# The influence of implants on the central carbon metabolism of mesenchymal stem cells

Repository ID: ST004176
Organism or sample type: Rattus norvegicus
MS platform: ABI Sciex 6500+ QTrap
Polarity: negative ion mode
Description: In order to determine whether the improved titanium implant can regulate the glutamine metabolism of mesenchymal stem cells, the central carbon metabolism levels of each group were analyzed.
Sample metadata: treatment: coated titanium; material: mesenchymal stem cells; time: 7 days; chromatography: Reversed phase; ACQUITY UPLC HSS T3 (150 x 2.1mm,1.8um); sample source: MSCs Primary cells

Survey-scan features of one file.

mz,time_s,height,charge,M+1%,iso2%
136.800,15,2.3e3,-,-,-
205.900,19,6.3e3,-,-,-
205.900,36,3.7e3,-,-,-
205.900,42,3.0e3,-,-,-
136.800,51,2.0e3,-,-,-
78.900,52,6.0e3,-,-,-
205.900,53,1.1e5,-,-,-
78.900,68,1.3e3,-,-,-
205.900,75,1.7e3,-,-,-
78.900,86,4.7e3,-,-,-
136.800,91,1.3e3,-,-,-
78.900,97,1.7e3,-,-,-
78.900,108,1.3e3,-,-,-
205.900,112,1.0e4,-,-,-
205.900,181,7.3e3,-,-,-
205.900,195,1.7e3,-,-,-
205.900,213,2.3e3,-,-,-
205.900,218,2.3e3,-,-,-
136.800,218,1.3e3,-,-,-
205.900,227,2.7e3,-,-,-
205.900,255,3.0e3,-,-,-
205.900,263,5.3e3,-,-,-
136.800,264,3.3e3,-,-,-
78.900,266,1.3e3,-,-,-
205.900,273,3.0e3,-,-,-
136.800,274,3.3e3,-,-,-
232.900,276,1.3e3,-,-,-
205.900,286,1.7e3,-,-,-
78.900,290,2.0e3,-,-,-
78.900,295,2.0e3,-,-,-
205.900,307,1.7e3,-,-,-
78.900,308,1.7e3,-,-,-
205.900,309,1.7e3,-,-,-
205.900,324,4.0e3,-,-,-
136.800,326,5.0e3,-,-,-
78.900,330,1.3e3,-,-,-
78.900,339,6.6e4,-,-,-
205.900,339,4.7e3,-,-,-
136.800,341,1.3e3,-,-,-
232.900,344,1.7e3,-,-,-
78.900,345,1.4e4,-,-,-
232.900,359,1.3e3,-,-,-
136.800,363,5.3e3,-,-,-
78.900,364,4.0e3,-,-,-
205.900,382,3.7e3,-,-,-
136.800,392,1.7e3,-,-,-
205.900,397,2.3e3,-,-,-
205.900,403,2.3e3,-,-,-
136.800,407,1.9e4,-,-,-
205.900,410,2.3e3,-,-,-
177.900,413,1.3e3,-,-,-
78.900,416,2.7e3,-,-,-
136.800,423,2.3e3,-,-,-
205.900,426,3.0e3,-,-,-
205.900,434,3.0e3,-,-,-
136.800,436,5.7e3,-,-,-
78.900,436,4.3e3,-,-,-
205.900,445,2.3e3,-,-,-
136.800,448,6.0e3,-,-,-
78.900,457,2.9e4,-,-,-
205.900,459,2.3e3,-,-,-
205.900,470,3.0e3,-,-,-
78.900,478,3.7e3,-,-,-
205.900,484,1.3e3,-,-,-
136.800,487,2.3e4,-,-,-
205.900,496,2.3e3,-,-,-
136.800,502,3.0e3,-,-,-
205.900,506,1.7e3,-,-,-
219.800,507,1.3e3,-,-,-
136.800,510,1.1e5,-,-,-
205.900,514,3.3e3,-,-,-
78.900,515,1.6e4,-,-,-
78.900,525,2.7e3,-,-,-
78.900,528,2.3e3,-,-,-
232.300,530,1.7e3,-,-,-
177.900,531,4.0e3,-,-,-
205.900,532,2.0e3,-,-,-
136.800,533,1.4e4,-,-,-
78.900,535,2.3e3,-,-,-
205.900,540,2.7e3,-,-,-
205.900,544,2.7e3,-,-,-
177.900,550,1.7e3,-,-,-
78.900,552,4.0e3,-,-,-
136.800,555,2.3e3,-,-,-
232.300,556,3.0e3,-,-,-
205.900,556,3.3e3,-,-,-
205.900,565,2.0e3,-,-,-
136.800,567,6.7e3,-,-,-
205.900,571,1.7e3,-,-,-
78.900,574,1.7e3,-,-,-
205.900,579,5.0e4,-,-,-
136.800,580,4.7e3,-,-,-
177.800,584,1.3e3,-,-,-
78.900,586,6.7e3,-,-,-
205.900,593,3.0e3,-,-,-
78.900,600,1.3e3,-,-,-
136.800,601,1.2e4,-,-,-
205.900,606,3.0e3,-,-,-
177.800,611,8.3e3,-,-,-
232.300,611,1.7e3,-,-,-
136.800,613,2.7e3,-,-,-
205.900,614,2.7e3,-,-,-
78.900,615,7.3e3,-,-,-
177.900,616,3.0e3,-,-,-
136.800,623,3.0e3,-,-,-
205.900,623,2.0e3,-,-,-
78.900,624,4.3e3,-,-,-
136.800,634,3.0e3,-,-,-
205.900,637,2.0e3,-,-,-
205.900,638,2.0e3,-,-,-
78.900,641,1.2e4,-,-,-
205.900,642,1.7e3,-,-,-
177.900,642,6.7e3,-,-,-
136.800,644,5.7e3,-,-,-
205.900,649,2.0e3,-,-,-
136.800,651,6.3e3,-,-,-
205.900,652,2.3e3,-,-,-
177.800,656,2.7e3,-,-,-
78.900,662,1.7e3,-,-,-
232.300,666,6.0e3,-,-,-
205.900,668,3.0e3,-,-,-
136.800,673,3.3e3,-,-,-
205.900,673,2.0e3,-,-,-
232.300,676,4.3e4,-,-,-
78.900,678,2.0e3,-,-,-
78.900,691,1.7e3,-,-,-
232.300,694,2.7e3,-,-,-
205.900,694,2.0e3,-,-,-
232.300,698,3.0e3,-,-,-
205.900,700,2.3e3,-,-,-
205.900,704,1.7e3,-,-,-
232.300,704,1.3e3,-,-,-
205.900,711,2.3e3,-,-,-
232.300,719,1.7e4,-,-,-
205.900,730,2.0e3,-,-,-
205.900,752,2.7e3,-,-,-
205.900,762,2.3e3,-,-,-
205.900,768,2.7e3,-,-,-
232.300,770,1.4e4,-,-,-
205.900,782,2.3e5,-,-,-
136.800,792,1.7e3,-,-,-
232.300,799,4.7e4,-,-,-
232.300,817,2.3e3,-,-,-
232.300,824,2.0e3,-,-,-
136.800,831,2.3e3,-,-,-
78.900,839,2.0e3,-,-,-
205.900,850,5.7e3,-,-,-
232.900,850,5.3e3,-,-,-
136.800,851,1.7e3,-,-,-
136.800,854,1.7e3,-,-,-
232.300,857,7.7e3,-,-,-
205.900,861,1.3e3,-,-,-
205.900,864,1.3e3,-,-,-
205.900,867,1.7e3,-,-,-
232.300,867,3.5e4,-,-,-
78.900,869,1.3e3,-,-,-
136.800,870,2.3e3,-,-,-
205.900,884,1.7e3,-,-,-
136.800,888,2.7e3,-,-,-
177.800,888,1.3e3,-,-,-
205.900,892,2.3e3,-,-,-
136.800,901,2.0e3,-,-,-
177.800,905,1.3e3,-,-,-
205.900,905,2.3e3,-,-,-
136.800,906,4.7e4,-,-,-
177.900,907,4.5e4,-,-,-
78.900,909,1.3e3,-,-,-
177.900,914,1.3e4,-,-,-
136.800,915,4.7e3,-,-,-
205.900,917,2.0e3,-,-,-
78.900,924,3.0e3,-,-,-
177.800,925,2.1e4,-,-,-
205.900,926,2.7e3,-,-,-
232.300,927,1.3e3,-,-,-
136.800,930,1.2e4,-,-,-
177.800,935,1.0e4,-,-,-
136.800,940,2.0e3,-,-,-
232.300,942,1.1e4,-,-,-
177.900,944,1.7e3,-,-,-
78.900,945,2.0e3,-,-,-
136.800,950,1.7e3,-,-,-
136.800,956,1.3e3,-,-,-
78.900,957,3.3e3,-,-,-
205.900,958,2.3e3,-,-,-
232.300,960,1.7e3,-,-,-
78.900,971,2.0e3,-,-,-
136.800,975,1.5e4,-,-,-
136.800,986,1.3e3,-,-,-
205.900,992,1.3e3,-,-,-
205.900,1002,2.0e3,-,-,-
205.900,1010,1.3e3,-,-,-
136.800,1010,8.0e3,-,-,-
78.900,1012,1.7e3,-,-,-
78.900,1016,2.0e3,-,-,-
177.900,1023,3.0e3,-,-,-
205.900,1024,1.7e3,-,-,-
78.900,1031,4.7e3,-,-,-
136.800,1031,1.3e3,-,-,-
136.800,1040,1.7e3,-,-,-
205.900,1042,1.7e3,-,-,-
136.800,1047,1.7e3,-,-,-
205.900,1053,2.0e3,-,-,-
205.900,1056,1.3e3,-,-,-
78.900,1059,1.7e3,-,-,-
136.800,1060,1.7e3,-,-,-
205.900,1064,2.0e3,-,-,-
205.900,1068,2.3e3,-,-,-
78.900,1072,1.7e3,-,-,-
78.900,1076,2.3e3,-,-,-
232.900,1080,3.9e4,-,-,-
232.900,1088,6.0e4,-,-,-
136.800,1090,1.7e3,-,-,-
205.900,1091,1.7e3,-,-,-
78.900,1095,2.7e3,-,-,-
136.800,1104,2.0e3,-,-,-
205.900,1109,2.7e3,-,-,-
78.900,1116,4.7e3,-,-,-
136.800,1119,2.0e3,-,-,-
205.900,1122,2.7e3,-,-,-
78.900,1127,3.7e3,-,-,-
78.900,1137,6.0e3,-,-,-
205.900,1138,1.7e3,-,-,-
78.900,1158,2.0e3,-,-,-
78.900,1165,3.0e3,-,-,-
205.900,1166,2.0e3,-,-,-
136.800,1171,1.3e3,-,-,-
78.900,1177,3.0e3,-,-,-
205.900,1177,1.3e3,-,-,-
136.800,1193,1.7e3,-,-,-
205.900,1198,2.7e3,-,-,-
205.900,1205,1.7e3,-,-,-
205.900,1210,2.7e3,-,-,-
78.900,1216,2.7e3,-,-,-
205.900,1217,2.0e3,-,-,-
177.800,1233,1.7e3,-,-,-
205.900,1236,1.3e3,-,-,-
78.900,1239,5.3e3,-,-,-
205.900,1249,1.7e3,-,-,-
78.900,1260,7.3e3,-,-,-
177.800,1262,9.3e3,-,-,-
205.900,1264,1.3e3,-,-,-
177.800,1273,3.7e3,-,-,-
136.800,1274,1.3e3,-,-,-
78.900,1284,2.7e3,-,-,-
177.900,1287,2.0e3,-,-,-
177.800,1290,1.3e3,-,-,-
177.900,1297,1.6e4,-,-,-
177.800,1303,4.0e3,-,-,-
136.800,1308,1.3e3,-,-,-
177.900,1309,1.7e3,-,-,-
136.800,1312,2.3e3,-,-,-
78.900,1314,2.3e3,-,-,-
232.300,1314,1.3e3,-,-,-
